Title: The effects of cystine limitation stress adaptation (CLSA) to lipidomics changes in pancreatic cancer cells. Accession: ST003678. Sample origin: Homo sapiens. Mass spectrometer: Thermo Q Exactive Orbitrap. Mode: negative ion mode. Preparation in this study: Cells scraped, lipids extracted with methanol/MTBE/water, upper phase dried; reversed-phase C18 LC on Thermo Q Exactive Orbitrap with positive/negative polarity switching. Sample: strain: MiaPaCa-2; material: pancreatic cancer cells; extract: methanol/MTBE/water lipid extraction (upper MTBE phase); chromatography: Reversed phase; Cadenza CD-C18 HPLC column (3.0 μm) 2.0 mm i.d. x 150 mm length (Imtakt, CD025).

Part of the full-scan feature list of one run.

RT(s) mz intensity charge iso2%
897 390.1859 4.8e4 - -
898 917.5441 1.2e5 - -
898 589.2507 6.3e4 - -
898 289.0118 5.9e4 - -
898 415.0217 5.6e4 - -
898 453.1983 5.6e4 - -
898 529.2282 5.4e4 - -
898 239.0152 4.8e4 - -
898 211.1346 4.7e4 - -
901 862.5877 4.5e5 1 12
901 213.0387 1.4e5 - -
901 489.1978 9.4e4 - -
901 159.0083 7.7e4 - -
901 319.0390 7.0e4 - -
901 868.5775 6.8e4 - -
901 607.2611 6.4e4 - -
901 186.1143 5.6e4 - -
901 349.1872 5.5e4 - -
901 182.9892 5.1e4 - -
901 603.2668 4.8e4 - -
904 371.0966 6.4e4 - -
904 415.1231 6.1e4 - -
904 199.1346 5.9e4 - -
904 242.1767 5.4e4 - -
904 159.0308 4.8e4 - -
907 446.3773 3.8e5 - -
907 792.5451 1.2e5 - -
907 844.5769 1.2e5 - -
907 212.9997 1.1e5 - -
907 261.1343 7.0e4 - -
907 517.1911 6.6e4 - -
907 464.2225 5.6e4 - -
907 212.9799 5.0e4 - -
910 794.5603 5.3e5 1 -
910 636.4642 2.6e5 - -
910 715.4624 1.8e5 - -
910 344.9796 1.3e5 - -
910 385.1122 8.4e4 - -
910 531.2072 7.2e4 - -
910 141.0567 7.2e4 - -
910 357.1922 6.4e4 - -
910 501.0359 6.2e4 - -
913 888.5645 2.2e5 - -
913 846.5935 1.3e5 - -
913 152.0362 9.7e4 - -
913 289.1659 8.9e4 - -
913 327.1452 7.5e4 - -
913 304.1123 7.1e4 - -
913 399.1662 6.7e4 - -
913 778.5080 6.5e4 - -
913 269.1758 6.4e4 - -
913 595.2982 6.2e4 - -
916 818.5596 1.5e5 - -
916 804.4879 1.1e5 - -
916 487.0203 7.6e4 - -
916 517.2291 7.6e4 - -
916 249.0982 6.5e4 - -
916 271.1551 6.3e4 - -
916 186.0860 6.3e4 - -
916 381.1772 5.6e4 - -
919 872.5514 3.1e5 1 -
919 774.5345 2.6e5 1 -
919 158.0831 8.6e4 - -
919 579.2672 6.4e4 - -
919 271.0013 5.3e4 - -
919 335.1715 5.1e4 - -
919 535.2758 5.1e4 - -
919 402.0074 5.0e4 - -
922 397.3329 3.7e5 - -
922 443.3386 1.9e5 - -
922 376.1702 7.1e4 - -
922 151.0410 7.1e4 - -
922 383.0152 5.8e4 - -
922 401.0426 5.2e4 - -
924 796.5187 3.2e5 1 -
924 191.0144 7.3e4 - -
924 307.0025 7.3e4 - -
924 491.2501 6.4e4 - -
924 447.0280 6.0e4 - -
924 371.1346 5.2e4 - -
924 170.9883 5.2e4 - -
924 255.1605 4.8e4 - -
927 610.4483 2.2e5 - -
927 898.5665 1.8e5 - -
927 605.2824 7.3e4 - -
927 415.1979 7.2e4 - -
927 538.2553 5.9e4 - -
929 487.1811 1.2e5 - -
929 575.2722 8.7e4 - -
929 225.1138 8.1e4 - -
929 255.1968 7.6e4 - -
929 417.1396 7.5e4 - -
929 545.2228 7.0e4 - -
929 526.2144 7.0e4 - -
929 153.0567 6.9e4 - -
929 190.0154 6.6e4 - -
929 433.0123 5.4e4 - -
929 431.0166 5.2e4 - -
931 548.4085 1.7e5 - -
931 535.2396 1.2e5 - -
